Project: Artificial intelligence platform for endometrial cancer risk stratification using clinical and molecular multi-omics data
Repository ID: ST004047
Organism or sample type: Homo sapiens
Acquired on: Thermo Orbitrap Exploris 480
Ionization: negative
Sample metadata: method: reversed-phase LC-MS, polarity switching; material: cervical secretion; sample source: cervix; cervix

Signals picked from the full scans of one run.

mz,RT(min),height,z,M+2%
840.575,10.40,1.1e6,1,-
893.566,10.40,5.8e5,1,-
814.560,10.40,5.3e5,-,-
767.542,10.40,4.0e5,1,-
816.530,10.40,4.0e5,-,-
431.293,10.40,3.2e5,-,-
902.547,10.40,3.1e5,-,-
905.518,10.40,3.0e5,1,-
883.618,10.40,2.8e5,-,-
168.005,10.40,2.3e5,-,-
595.542,10.40,2.2e5,-,-
817.538,10.41,1.2e6,1,-
393.768,10.41,3.4e5,-,-
491.341,10.42,2.5e6,1,69
554.336,10.42,1.5e6,1,14
790.548,10.42,1.4e6,1,-
433.263,10.42,1.3e6,1,-
864.575,10.42,1.1e6,1,-
527.317,10.42,5.9e5,1,-
369.337,10.42,2.8e5,-,-
964.537,10.42,2.6e5,1,-
840.530,10.43,4.7e5,-,-
793.501,10.44,1.5e6,1,-
747.516,10.44,9.0e5,-,-
395.389,10.44,8.7e5,-,-
439.379,10.44,5.5e5,1,-
835.581,10.44,2.2e5,-,-
887.564,10.46,1.6e6,1,19
603.441,10.46,1.1e6,1,-
857.601,10.46,8.9e5,1,16
877.543,10.46,8.7e5,1,17
901.543,10.46,5.1e5,-,-
811.531,10.46,3.9e5,-,-
820.421,10.46,3.0e5,-,-
815.563,10.46,2.9e5,-,-
507.351,10.47,4.2e5,1,-
903.557,10.47,2.4e5,-,-
165.041,10.48,2.2e5,-,-
113.926,10.50,2.4e6,-,-
1020.591,10.50,7.7e5,1,28
100.929,10.50,6.2e5,-,-
158.967,10.50,4.9e5,-,-
115.915,10.50,3.5e5,-,-
100.939,10.50,3.5e5,-,-
479.356,10.50,2.2e5,-,-
978.544,10.50,2.2e5,-,-
920.630,10.51,7.5e5,1,-
95.624,10.51,3.8e5,-,-
102.735,10.51,3.4e5,-,-
1000.623,10.51,2.5e5,1,-
235.931,10.51,2.2e5,-,-
764.521,10.52,2.1e6,1,-
117.919,10.52,1.4e6,-,-
763.544,10.52,7.6e5,-,-
810.528,10.52,7.1e5,-,-
363.326,10.52,2.8e5,-,-
738.506,10.53,2.7e6,1,17
685.528,10.53,5.4e5,1,-
722.512,10.54,1.1e6,1,16
736.524,10.54,9.7e5,1,-
391.358,10.54,8.7e5,1,-
798.544,10.54,5.2e5,1,-
743.485,10.54,4.3e5,1,-
845.529,10.54,3.2e5,1,-
733.549,10.54,2.6e5,-,-
698.471,10.54,2.3e5,-,-
116.934,10.54,2.2e5,-,-
490.357,10.55,8.7e5,1,-
82.947,10.55,6.9e5,-,-
659.512,10.55,3.4e5,-,-
327.233,10.55,2.8e5,-,-
809.507,10.55,2.5e5,-,-
819.513,10.57,2.6e6,1,-
762.540,10.57,1.5e6,-,-
846.437,10.57,9.5e5,1,-
557.457,10.57,5.5e5,-,-
708.497,10.57,2.7e5,1,-
855.501,10.58,3.6e5,1,-
544.367,10.58,2.2e5,-,-
395.389,10.59,2.1e6,1,-
895.580,10.60,5.3e5,-,-
777.547,10.60,3.5e5,-,-
451.451,10.60,2.8e5,-,-
805.486,10.60,2.6e5,-,-
283.256,10.61,4.4e5,-,-
473.402,10.61,3.7e5,-,-
759.564,10.61,3.4e5,1,-
842.541,10.61,3.0e5,-,-
675.370,10.61,2.7e5,-,-
805.533,10.61,2.6e5,1,-
714.551,10.61,2.5e5,-,-
866.590,10.62,1.3e6,1,26
831.502,10.62,5.2e5,1,-
853.571,10.62,3.7e5,-,-
802.521,10.62,2.6e5,-,-
168.998,10.62,2.4e5,-,-
857.517,10.63,1.8e6,1,18
518.351,10.63,1.4e6,1,-
792.554,10.63,7.6e5,1,-
158.967,10.63,4.8e5,-,-
93.729,10.63,4.0e5,-,-
698.972,10.63,2.7e5,1,-
258.672,10.63,2.5e5,-,-
685.463,10.63,2.3e5,2,-
383.353,10.64,9.3e5,1,-
100.930,10.64,6.5e5,-,-
940.536,10.64,6.4e5,1,-
907.533,10.64,4.1e5,-,-
816.531,10.65,1.1e6,-,-
851.555,10.66,4.7e5,1,-
115.926,10.66,3.5e5,-,-
131.071,10.66,3.2e5,-,-
100.940,10.66,2.7e5,-,-
850.595,10.66,2.3e5,-,-
513.395,10.66,2.2e5,-,-
180.033,10.68,8.9e5,-,-
826.559,10.68,7.6e5,1,34
100.938,10.68,7.2e5,-,-
353.342,10.68,5.6e5,-,-
821.526,10.68,5.2e5,1,-
711.478,10.68,2.8e5,2,-
854.575,10.68,2.4e5,-,-
135.971,10.68,2.3e5,-,-
174.888,10.68,2.2e5,-,-
97.931,10.69,4.0e5,-,-
100.040,10.69,3.5e5,-,-
775.547,10.69,2.9e5,-,-
177.889,10.69,2.7e5,-,-
461.249,10.69,2.4e5,-,-
101.924,10.69,2.3e5,-,-
908.536,10.69,2.3e5,-,-
795.515,10.70,7.2e5,1,-
749.531,10.70,4.5e5,1,-
688.491,10.70,4.5e5,-,-
95.952,10.70,2.5e5,-,-
332.675,10.70,2.3e5,-,-
94.981,10.71,2.0e6,-,-
202.939,10.71,1.6e6,-,-
114.934,10.71,1.5e6,-,-
198.942,10.71,1.4e6,-,-
203.941,10.71,1.1e6,-,-
465.340,10.71,1.0e6,1,-
200.940,10.71,9.4e5,-,-
118.927,10.71,8.5e5,-,-
123.012,10.71,4.2e5,-,-
175.889,10.71,3.6e5,-,-
812.540,10.71,2.3e5,-,-
204.940,10.72,2.0e6,-,-
474.362,10.72,9.0e5,1,-
137.987,10.72,8.4e5,-,-
819.551,10.72,4.8e5,-,-
236.930,10.72,4.6e5,-,-
158.967,10.72,3.7e5,-,-
786.528,10.72,3.6e5,-,-
163.912,10.72,3.0e5,-,-
95.976,10.73,1.0e6,-,-
124.984,10.73,7.8e5,-,-
162.982,10.73,4.6e5,-,-
192.883,10.73,2.9e5,-,-
180.890,10.73,2.8e5,-,-
191.884,10.73,2.4e5,-,-
207.012,10.73,2.3e5,-,-
524.300,10.74,2.0e6,1,-
599.320,10.74,1.9e6,1,8
714.507,10.74,1.4e6,1,-
150.889,10.74,6.4e5,-,-
437.268,10.74,6.4e5,-,-
159.919,10.74,4.5e5,-,-
665.355,10.74,3.9e5,-,-
248.960,10.74,3.6e5,-,-
862.624,10.74,3.4e5,-,-
238.932,10.74,3.4e5,-,-
180.856,10.74,3.0e5,-,-
80.965,10.74,2.5e5,-,-
305.023,10.74,2.3e5,-,-
207.878,10.75,1.9e6,-,-
180.860,10.75,1.6e6,-,-
212.850,10.75,1.4e6,-,-
204.879,10.75,1.4e6,-,-
205.878,10.75,1.3e6,-,-
201.880,10.75,1.3e6,-,-
174.861,10.75,1.2e6,-,-
177.860,10.75,1.2e6,-,-
178.859,10.75,1.1e6,-,-
162.914,10.75,1.0e6,-,-
210.849,10.75,9.6e5,-,-
435.252,10.75,9.2e5,1,-
209.850,10.75,8.9e5,-,-
206.851,10.75,8.8e5,-,-
176.859,10.75,8.7e5,-,-
182.862,10.75,7.6e5,-,-
209.880,10.75,7.3e5,-,-
208.849,10.75,7.2e5,-,-
214.852,10.75,6.8e5,-,-
179.861,10.75,6.8e5,-,-
206.879,10.75,6.6e5,-,-
359.990,10.75,6.4e5,-,-
258.901,10.75,6.1e5,-,-
470.152,10.75,6.0e5,-,-
182.856,10.75,5.5e5,-,-
